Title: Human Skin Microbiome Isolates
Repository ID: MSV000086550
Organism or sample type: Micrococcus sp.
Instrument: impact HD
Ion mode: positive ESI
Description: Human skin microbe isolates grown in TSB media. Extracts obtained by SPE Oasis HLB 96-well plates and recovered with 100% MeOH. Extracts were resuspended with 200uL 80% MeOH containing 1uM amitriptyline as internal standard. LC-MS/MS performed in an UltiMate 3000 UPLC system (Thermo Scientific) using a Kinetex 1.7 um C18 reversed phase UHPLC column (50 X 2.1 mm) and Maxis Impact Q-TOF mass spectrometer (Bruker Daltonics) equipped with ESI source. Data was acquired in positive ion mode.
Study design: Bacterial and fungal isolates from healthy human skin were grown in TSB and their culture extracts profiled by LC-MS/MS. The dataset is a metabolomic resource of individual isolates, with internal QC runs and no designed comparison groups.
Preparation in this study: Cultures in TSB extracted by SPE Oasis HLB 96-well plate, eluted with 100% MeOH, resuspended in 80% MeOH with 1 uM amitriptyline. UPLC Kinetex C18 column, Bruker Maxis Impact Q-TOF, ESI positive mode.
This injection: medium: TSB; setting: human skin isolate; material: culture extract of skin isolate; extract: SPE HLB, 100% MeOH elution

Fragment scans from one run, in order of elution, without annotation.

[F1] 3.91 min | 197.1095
# ++++ [>50%]
154.0511, 98.0308, 124.0858
# +++ [20-50%]
197.1109, 169.1119, 70.0318, 153.0447
# ++ [5-20%]
180.0808, 141.1129, 195.0915, 100.0456, 72.0479, 98.9471, 152.0830, 111.9998
# + [<5%]
155.0522, 135.0663, 140.0219, 132.9339

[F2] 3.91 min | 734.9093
# ++++ [>50%]
189.0674
# +++ [20-50%]
644.0101
# ++ [5-20%]
86.0653, 263.1255, 120.0535, 86.0297, 171.0548, 183.1281, 190.0704, 169.1116, 680.4000, 229.1376, 231.1535, 70.0318, 622.0322, 227.0852, 188.0851, 718.3644, 136.0492, 488.2477, 583.3190, 155.0587, 115.0594, 326.1597, 199.0891
# + [<5%]
211.1263, 681.4012, 370.1898, 127.0602, 652.4047, 342.1662, 72.0474, 130.9762, 318.1342, 601.3293, 226.1021

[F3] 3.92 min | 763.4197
# ++++ [>50%]
189.0672
# ++ [5-20%]
263.1254, 86.0659, 120.0539, 190.0703, 86.0287, 129.0765, 171.0556, 229.1378, 183.1277, 70.0319
# + [<5%]
360.1837, 567.3128, 573.3409, 737.4252, 244.1141, 110.0418, 227.0864, 488.2516, 188.0837, 601.3311, 719.4086, 136.0497, 155.0596, 284.1126, 197.1094, 127.0606, 173.0738, 231.1509, 709.4232, 318.1369, 169.1106, 584.3184

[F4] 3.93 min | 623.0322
# ++++ [>50%]
540.0041, 623.0316
# +++ [20-50%]
477.9844, 558.0148, 393.9631, 475.9900, 455.9829
# ++ [5-20%]
413.9706, 415.9668, 331.9435, 351.9513, 289.9311, 541.0075, 457.9787, 189.0671
# + [<5%]
290.9155, 373.9569, 269.9240, 287.9349, 333.9395, 395.9592, 291.9268, 353.9471, 125.9659

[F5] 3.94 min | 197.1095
# ++++ [>50%]
154.0494
# +++ [20-50%]
197.1094, 98.0311, 124.0863, 169.1116, 70.0318, 141.1145
# ++ [5-20%]
153.0441, 72.0470, 100.0461, 99.0342, 180.0786, 126.0509, 124.9959, 149.0831, 116.9576, 127.0586, 135.0685, 111.9996, 98.9460, 108.0505, 152.9832
# + [<5%]
122.0661, 137.0494

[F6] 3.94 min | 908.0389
# ++++ [>50%]
437.1981, 189.0674, 409.2009, 231.1537, 86.0658
# +++ [20-50%]
183.1276, 550.2867, 169.1137, 324.2166, 120.0535, 213.1407, 211.1251, 338.1246, 554.3924, 263.1243, 155.0584, 229.1373, 344.2474, 438.1972, 607.3075, 792.4481, 171.0583, 70.0320, 86.0288, 360.1781, 793.4556, 736.3992, 735.9037
# ++ [5-20%]
185.1452, 342.1696, 630.8386, 207.0937, 792.9607, 696.3383, 441.2953, 199.0887

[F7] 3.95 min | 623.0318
# ++++ [>50%]
540.0035, 623.0310
# +++ [20-50%]
477.9851, 558.0154, 393.9631, 189.0673, 475.9896, 455.9824
# ++ [5-20%]
413.9706, 415.9666, 331.9434, 351.9521, 541.0054, 289.9311, 457.9782, 353.9462, 269.9231, 86.0289
# + [<5%]
333.9399, 478.9818, 329.9481, 311.9369, 171.0556, 287.9341, 290.9148, 373.9558, 125.9656, 395.9584, 318.1346, 559.0171, 309.9396, 291.9254

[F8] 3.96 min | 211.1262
# ++++ [>50%]
211.1261, 154.0519, 138.1037, 98.0304, 70.0313
# +++ [20-50%]
183.1275, 86.0656, 114.0632
# ++ [5-20%]
72.0113, 155.1312, 153.0419, 125.0450, 127.0598, 130.9755, 112.0000, 185.0483, 166.1004, 167.0379, 96.0512, 137.0459, 167.1324, 97.0349, 126.0132, 140.0225, 194.0986, 104.9929
# + [<5%]
123.0520, 82.0356

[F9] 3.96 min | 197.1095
# ++++ [>50%]
154.0512, 98.0298
# +++ [20-50%]
124.0860, 70.0313, 197.1090, 169.1121
# ++ [5-20%]
72.0484, 141.1131, 155.0582, 98.9462, 153.0420, 99.0348, 100.0460, 180.0808, 132.9299, 195.0935, 137.0464, 111.9970
# + [<5%]
125.0453, 167.0024, 130.9780

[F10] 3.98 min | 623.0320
# ++++ [>50%]
540.0035, 623.0313
# +++ [20-50%]
477.9849, 558.0147, 393.9630, 475.9894, 455.9827
# ++ [5-20%]
413.9702, 415.9660, 331.9434, 351.9506, 189.0670, 541.0049, 289.9308, 457.9787, 269.9236, 329.9473, 395.9591
# + [<5%]
287.9351, 373.9561, 353.9460, 291.9264, 290.9159, 333.9378, 478.9814, 125.9654

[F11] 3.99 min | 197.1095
# ++++ [>50%]
154.0507
# +++ [20-50%]
98.0303, 124.0862, 197.1060, 70.0316
# ++ [5-20%]
153.0435, 141.1154, 169.1124, 100.0462, 126.0063, 72.0467, 111.9991, 93.0394, 91.0237, 132.9333
# + [<5%]
180.0812, 137.0493, 125.0467, 195.0934, 158.0586

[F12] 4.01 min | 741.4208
# ++++ [>50%]
283.0949, 380.1527, 255.0985
# +++ [20-50%]
381.1559
# ++ [5-20%]
493.2405, 284.0984, 227.1012, 256.1019, 465.2452, 494.2440
# + [<5%]
231.1540, 183.1294, 382.1579, 211.1259

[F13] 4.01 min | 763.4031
# ++++ [>50%]
763.4023
# +++ [20-50%]
463.2853
# ++ [5-20%]
664.3325, 745.3901, 464.2876, 189.0675, 283.0946, 646.3235, 761.4407, 380.1517, 665.3357, 618.3270, 364.2125, 746.3924
# + [<5%]
120.0549, 263.1237, 255.0971, 86.0653, 183.1294, 155.0575, 647.3220, 551.2452, 129.0765, 493.2423, 70.0307, 127.0601, 229.1385, 717.3990, 284.0981, 619.3307, 171.0547, 110.0456, 533.2376, 381.1545, 86.0293, 143.0580

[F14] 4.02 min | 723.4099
# ++++ [>50%]
283.0956, 380.1520, 189.0667, 255.0982
# +++ [20-50%]
120.0536, 381.1564
# ++ [5-20%]
171.0539, 155.0579, 284.0989, 127.0603, 227.1002, 86.0653, 70.0322, 229.1387, 493.2388, 263.1241, 129.0775, 256.1006, 183.1288, 573.3317, 115.0600, 86.0275, 143.0578, 318.1324, 342.1638, 494.2404, 257.0626, 169.1135, 465.2437, 213.0708, 351.1951, 143.0958, 136.0511, 226.1030, 483.2411, 244.1105

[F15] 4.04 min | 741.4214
# ++++ [>50%]
283.0953, 380.1523, 255.0981
# +++ [20-50%]
381.1558
# ++ [5-20%]
284.0988, 493.2399, 227.1019, 256.1018, 465.2451, 494.2422, 231.1530
# + [<5%]
211.1259, 183.1312, 120.0543, 86.0658, 263.1256, 285.1012

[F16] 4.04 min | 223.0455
# ++++ [>50%]
208.9940, 190.9819, 207.0137
# ++ [5-20%]
209.9950, 210.9910, 169.0129, 191.9825, 132.9885, 208.0141, 151.0002, 192.9786, 73.0136, 196.9554
# + [<5%]
181.0548, 214.9680, 91.0252, 178.9465, 148.9892, 130.9752, 194.9756

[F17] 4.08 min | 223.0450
# ++++ [>50%]
208.9941, 190.9813, 207.0135
# ++ [5-20%]
209.9948, 130.9772, 150.9994, 169.0165, 196.9560, 167.0013, 191.9800, 214.9686, 208.0164, 111.9989
# + [<5%]
148.9891, 170.9893, 189.0003, 73.0124, 97.0352, 181.0538, 149.0314, 162.9502

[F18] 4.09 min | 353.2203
# ++++ [>50%]
353.2194
# +++ [20-50%]
351.2077
# ++ [5-20%]
335.2107, 193.0798, 259.1566, 203.0884, 208.0936, 254.1059, 130.9767, 185.1132, 119.0611, 98.9444, 161.0731, 93.0395, 260.1582, 120.0531
# + [<5%]
235.1552, 112.0477, 145.0766, 217.1411, 310.2588, 207.0947, 148.9884, 157.0803, 86.0637, 143.0613, 98.0308, 175.0873, 84.0518, 117.0320, 110.0429, 137.0341, 70.0328, 159.0964, 194.0548, 193.0436

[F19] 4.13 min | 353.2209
# ++++ [>50%]
353.2188
# +++ [20-50%]
351.2025, 185.1147, 208.0908, 254.1086
# ++ [5-20%]
130.9762, 267.1064, 110.0413, 335.2068, 129.0761, 113.0305, 159.0950, 166.9992, 119.0577, 166.9557, 160.0900, 270.1679, 249.0931, 147.0897, 131.0612, 120.0542, 274.0984, 197.1116, 98.0296, 186.1173, 197.0765, 155.0369, 259.1487, 221.0889

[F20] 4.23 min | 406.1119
# ++++ [>50%]
334.1237, 406.1116
# +++ [20-50%]
362.1192, 335.1265
# ++ [5-20%]
361.1111, 388.1013, 345.1172, 360.1056, 233.0545, 363.1237, 167.0515, 205.0574, 206.0664, 333.1161, 332.1080
# + [<5%]
209.0530, 336.1312, 389.1037

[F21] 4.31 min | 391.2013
# ++++ [>50%]
391.2014
# +++ [20-50%]
389.2137
# ++ [5-20%]
197.1082, 110.0436, 166.9995, 211.1219, 148.9866
# + [<5%]
70.0311, 130.9775, 129.0770, 155.0569, 145.0755, 213.0812, 147.0542, 196.0719

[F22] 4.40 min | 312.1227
# ++++ [>50%]
185.0506, 167.0393, 266.1152
# +++ [20-50%]
213.0479
# ++ [5-20%]
248.1019, 295.0468, 186.0552, 195.0361, 194.0540, 268.0846, 130.9777, 267.1143, 181.0554, 93.0408
# + [<5%]
140.0228, 187.0084, 91.0237, 148.9899, 211.1296, 168.0456, 296.0508, 107.0583, 209.0960, 298.0358, 110.0431, 209.0374, 263.0653, 109.0766, 84.0513, 205.0199, 81.0368, 207.0338, 237.0388, 97.0322, 125.0312

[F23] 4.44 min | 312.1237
# ++++ [>50%]
268.0823
# +++ [20-50%]
185.0507, 167.0380
# ++ [5-20%]
266.1163, 269.0855, 212.0901, 213.0497, 295.0475, 130.9783, 256.2472, 184.0905, 93.0412, 181.0545, 140.0276, 186.0538, 248.1031
# + [<5%]
209.1046, 296.0492, 211.1236, 298.0377, 205.0165, 286.1118, 145.0257, 267.1140, 79.0209, 168.0421, 207.0258, 215.0382, 169.9629

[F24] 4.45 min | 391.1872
# ++++ [>50%]
391.1863, 374.1818
# +++ [20-50%]
359.1595, 211.0605, 375.1867
# ++ [5-20%]
335.1223, 360.1621, 318.1162, 154.9916, 227.0569, 376.1851
# + [<5%]
195.0281, 389.2140, 195.0656, 361.1604, 181.0469, 212.0654, 336.1225, 319.1210, 126.9960, 279.0536, 337.1187

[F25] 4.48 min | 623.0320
# ++++ [>50%]
540.0032, 623.0314
# +++ [20-50%]
477.9854, 558.0148, 393.9639, 475.9888, 455.9825
# ++ [5-20%]
413.9700, 415.9666, 331.9440, 351.9506, 541.0072, 289.9306, 457.9784, 269.9236, 329.9475
# + [<5%]
333.9416, 290.9164, 373.9568, 353.9457, 478.9806, 287.9350, 125.9655, 395.9604

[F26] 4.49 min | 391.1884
# ++++ [>50%]
391.1859, 374.1830
# +++ [20-50%]
359.1586, 211.0611, 375.1874
# ++ [5-20%]
335.1213, 360.1607, 318.1210, 227.0571, 389.2146, 376.1799, 181.0490
# + [<5%]
110.0439, 212.0644, 70.0320, 154.9973, 170.9894, 197.1089, 179.0317, 195.0687, 129.0775, 361.1646, 130.9748, 303.0702, 213.0576, 337.1123, 195.0238, 228.0754, 84.0489, 194.0574

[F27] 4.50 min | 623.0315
# ++++ [>50%]
540.0036, 623.0312
# +++ [20-50%]
477.9854, 558.0148, 393.9637, 475.9904, 455.9830
# ++ [5-20%]
413.9701, 415.9666, 331.9434, 351.9502, 541.0052, 289.9312, 457.9782, 269.9232, 373.9567, 353.9467, 333.9372, 125.9657
# + [<5%]
290.9157, 329.9477, 291.9258, 287.9362, 478.9815, 395.9598, 311.9377

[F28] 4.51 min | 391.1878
# ++++ [>50%]
374.1832
# +++ [20-50%]
359.1597, 211.0583, 197.1131, 335.1288, 389.2126, 227.0549, 154.9962, 375.1885
# ++ [5-20%]
148.9871, 110.0453, 130.9769, 179.0859, 133.0388, 167.0021, 318.1150, 180.0569, 211.1367, 202.0854, 120.0532

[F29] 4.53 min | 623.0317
# ++++ [>50%]
540.0040, 623.0314
# +++ [20-50%]
477.9852, 558.0149, 393.9637, 475.9893, 455.9825
# ++ [5-20%]
413.9697, 331.9431, 415.9659, 351.9509, 541.0046, 289.9307, 457.9791
# + [<5%]
353.9474, 373.9550, 269.9236, 291.9264, 333.9400, 395.9586, 290.9153, 287.9349, 329.9482, 478.9814

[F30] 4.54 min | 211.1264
# ++++ [>50%]
211.1261, 154.0509, 138.1032, 98.0305, 183.1284
# +++ [20-50%]
70.0321, 114.0636, 153.0445, 86.0655
# ++ [5-20%]
155.1305, 166.1000, 110.0324, 130.9770, 155.0543, 112.0002, 99.0333, 122.0577, 126.0519, 194.0990, 151.0980, 127.0620, 98.9467, 139.1063, 113.0461, 168.0327
# + [<5%]
148.9866, 137.0491, 82.0339, 96.0497
